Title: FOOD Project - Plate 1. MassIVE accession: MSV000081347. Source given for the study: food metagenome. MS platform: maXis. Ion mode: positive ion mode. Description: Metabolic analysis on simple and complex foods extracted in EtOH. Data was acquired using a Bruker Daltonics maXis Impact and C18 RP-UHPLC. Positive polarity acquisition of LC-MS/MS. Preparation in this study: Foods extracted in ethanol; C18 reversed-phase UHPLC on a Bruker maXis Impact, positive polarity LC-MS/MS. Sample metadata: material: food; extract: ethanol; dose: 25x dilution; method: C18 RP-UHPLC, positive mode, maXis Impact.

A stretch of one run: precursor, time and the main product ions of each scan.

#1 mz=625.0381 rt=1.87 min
622.029 -- 100;
623.032 -- 18;
540.006 -- 10;
477.989 -- 4;
558.017 -- 4;
475.994 -- 2

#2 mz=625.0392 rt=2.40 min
622.029 -- 100;
623.032 -- 18;
540.006 -- 10;
477.989 -- 4;
558.016 -- 3;
393.970 -- 2

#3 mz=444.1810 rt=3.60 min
297.127 -- 100;
195.083 -- 42;
298.127 -- 19;
194.102 -- 16;
212.110 -- 13;
369.147 -- 10;
274.131 -- 10;
196.088 -- 8;
130.086 -- 7;
299.123 -- 6;
370.151 -- 6;
278.124 -- 6;
241.093 -- 6;
171.085 -- 5;
85.029 -- 4;
251.126 -- 4;
129.067 -- 4;
199.070 -- 3;
292.147 -- 3;
315.136 -- 3;
169.059 -- 3;
357.184 -- 3

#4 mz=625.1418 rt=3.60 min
622.029 -- 100;
623.032 -- 21;
540.006 -- 11;
558.016 -- 4;
477.989 -- 4;
475.994 -- 2;
393.969 -- 2

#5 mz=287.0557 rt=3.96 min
287.056 -- 100;
153.020 -- 8;
91.056 -- 8;
165.016 -- 6;
189.012 -- 5;
116.986 -- 5;
242.058 -- 5;
98.975 -- 5;
175.016 -- 4

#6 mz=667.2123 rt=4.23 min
622.026 -- 100;
301.073 -- 36;
188.072 -- 18;
217.098 -- 14;
488.133 -- 12;
205.097 -- 11;
181.014 -- 10;
144.080 -- 9;
667.217 -- 9;
199.021 -- 8;
665.111 -- 8;
623.037 -- 7;
302.073 -- 7;
650.188 -- 7;
540.010 -- 7;
477.989 -- 6;
505.162 -- 6;
430.135 -- 6;
130.065 -- 5;
279.234 -- 5

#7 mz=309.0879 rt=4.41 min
263.081 -- 100;
156.076 -- 27;
156.012 -- 16;
108.046 -- 13;
206.083 -- 13;
264.085 -- 12;
309.088 -- 7;
281.090 -- 7;
205.080 -- 6;
235.085 -- 5;
207.085 -- 5;
232.059 -- 5;
218.020 -- 4;
221.070 -- 4;
154.065 -- 4;
92.051 -- 4;
219.025 -- 4

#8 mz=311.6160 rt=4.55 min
147.044 -- 100;
119.048 -- 27;
220.029 -- 15;
148.047 -- 14;
303.104 -- 13;
239.090 -- 11;
238.040 -- 10;
202.019 -- 10;
248.096 -- 8;
292.090 -- 8;
204.102 -- 6;
289.090 -- 6;
91.055 -- 6;
149.023 -- 4;
184.007 -- 4;
307.098 -- 4;
230.082 -- 4;
239.022 -- 4;
84.081 -- 4;
146.060 -- 4;
277.088 -- 3;
270.067 -- 3;
287.074 -- 3;
256.050 -- 3;
252.058 -- 3;
260.057 -- 3;
205.018 -- 3;
152.056 -- 2

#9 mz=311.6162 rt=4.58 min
147.045 -- 100;
220.029 -- 18;
119.048 -- 16;
303.100 -- 13;
239.090 -- 13;
292.084 -- 13;
148.050 -- 10;
289.089 -- 7;
238.037 -- 7;
230.083 -- 6;
248.093 -- 6;
291.100 -- 6;
202.017 -- 6;
204.105 -- 5;
195.070 -- 4;
278.072 -- 4;
221.018 -- 3;
91.053 -- 3;
149.014 -- 3;
295.100 -- 3;
239.035 -- 3;
309.110 -- 3;
203.062 -- 3;
277.098 -- 3;
157.100 -- 3;
274.073 -- 3;
154.053 -- 2;
310.100 -- 2

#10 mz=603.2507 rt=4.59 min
603.253 -- 100;
438.241 -- 63;
147.045 -- 44;
530.235 -- 32;
204.100 -- 28;
454.229 -- 27;
530.736 -- 19;
439.246 -- 17;
460.220 -- 14;
559.310 -- 14;
312.115 -- 13;
321.124 -- 13;
421.220 -- 11;
218.114 -- 11;
422.217 -- 11;
439.191 -- 10;
531.229 -- 10;
220.100 -- 9;
292.199 -- 9

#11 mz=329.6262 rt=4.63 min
147.044 -- 100;
239.090 -- 26;
220.029 -- 18;
119.050 -- 13;
292.087 -- 12;
204.102 -- 11;
238.041 -- 11;
312.118 -- 11;
321.119 -- 9;
303.102 -- 8;
148.050 -- 8;
230.084 -- 5;
248.091 -- 5;
304.103 -- 4;
202.017 -- 4;
274.074 -- 4;
91.055 -- 4;
270.068 -- 4;
225.074 -- 4;
291.101 -- 4;
233.032 -- 3

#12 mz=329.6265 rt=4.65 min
147.045 -- 100;
119.050 -- 14;
303.101 -- 12;
220.028 -- 12;
239.089 -- 12;
312.118 -- 10;
238.038 -- 9;
148.048 -- 9;
321.117 -- 8;
202.019 -- 8;
204.102 -- 8;
292.087 -- 7;
230.082 -- 5;
142.063 -- 5

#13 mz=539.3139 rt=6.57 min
483.249 -- 100;
104.107 -- 55;
484.251 -- 21;
337.276 -- 17;
146.981 -- 16;
86.098 -- 8;
502.334 -- 7;
473.196 -- 7;
539.318 -- 7;
337.203 -- 6;
184.073 -- 5;
439.223 -- 3;
503.330 -- 3;
537.301 -- 2;
164.994 -- 2;
198.969 -- 2;
240.098 -- 2

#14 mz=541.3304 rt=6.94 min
485.264 -- 100;
539.320 -- 92;
104.107 -- 38;
339.290 -- 27;
146.981 -- 27;
541.332 -- 13;
486.271 -- 12;
504.346 -- 6;
337.203 -- 5;
184.072 -- 5;
86.098 -- 5;
485.185 -- 4;
475.209 -- 4;
538.807 -- 4;
539.257 -- 4;
539.213 -- 3;
340.291 -- 3

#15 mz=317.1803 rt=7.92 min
317.179 -- 100;
110.975 -- 11;
146.997 -- 10;
203.052 -- 9;
128.986 -- 8;
208.062 -- 7;
81.071 -- 7;
97.968 -- 7;
279.137 -- 7

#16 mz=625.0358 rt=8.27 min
622.029 -- 100;
623.032 -- 18;
540.006 -- 11;
477.989 -- 4;
558.017 -- 4;
475.994 -- 2;
393.970 -- 2

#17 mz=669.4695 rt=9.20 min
669.470 -- 100;
667.453 -- 10;
335.217 -- 5

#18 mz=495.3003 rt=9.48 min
495.297 -- 100;
184.076 -- 22

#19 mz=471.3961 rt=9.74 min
160.076 -- 100;
159.093 -- 61;
177.102 -- 51;
453.381 -- 11;
161.078 -- 9;
130.065 -- 8;
148.074 -- 7;
178.107 -- 6;
132.082 -- 6;
471.397 -- 4;
95.085 -- 4;
184.888 -- 3

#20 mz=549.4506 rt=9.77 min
549.449 -- 100;
547.434 -- 12;
435.345 -- 11;
436.363 -- 4

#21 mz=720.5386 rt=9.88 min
720.539 -- 100;
537.504 -- 8;
575.501 -- 4;
536.504 -- 4;
538.508 -- 3;
576.500 -- 2;
577.514 -- 2;
283.285 -- 2;
556.536 -- 2;
149.002 -- 2

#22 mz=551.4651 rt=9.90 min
551.465 -- 100;
550.628 -- 10;
551.633 -- 6;
551.359 -- 4

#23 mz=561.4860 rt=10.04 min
561.483 -- 100;
559.469 -- 29;
461.396 -- 12;
447.381 -- 11;
462.399 -- 6;
558.456 -- 5;
448.378 -- 4;
459.389 -- 3;
460.378 -- 3

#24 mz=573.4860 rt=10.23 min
573.485 -- 100;
473.397 -- 11;
571.473 -- 10;
474.399 -- 7;
475.415 -- 7;
461.397 -- 5;
459.389 -- 4

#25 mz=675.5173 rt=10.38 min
675.519 -- 100;
377.264 -- 8;
673.502 -- 6;
322.243 -- 5;
321.241 -- 5

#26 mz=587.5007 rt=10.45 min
587.502 -- 100;
558.023 -- 10;
585.482 -- 9;
487.410 -- 8;
488.415 -- 5;
474.400 -- 3;
473.392 -- 2;
455.986 -- 2;
585.412 -- 2

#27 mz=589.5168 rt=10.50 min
589.517 -- 100;
489.428 -- 14;
490.431 -- 8;
587.508 -- 7;
475.412 -- 6;
586.488 -- 2;
558.022 -- 2;
587.422 -- 1;
487.408 -- 1;
365.097 -- 1;
491.438 -- 1;
476.420 -- 1

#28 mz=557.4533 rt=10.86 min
557.454 -- 100;
555.473 -- 6;
555.422 -- 3;
459.382 -- 3

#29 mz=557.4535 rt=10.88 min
557.459 -- 100;
555.496 -- 6;
555.429 -- 5

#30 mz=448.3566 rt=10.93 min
448.359 -- 100;
280.169 -- 8;
446.344 -- 5;
236.113 -- 4;
392.296 -- 3;
223.101 -- 3;
236.090 -- 2;
281.172 -- 2;
222.090 -- 2
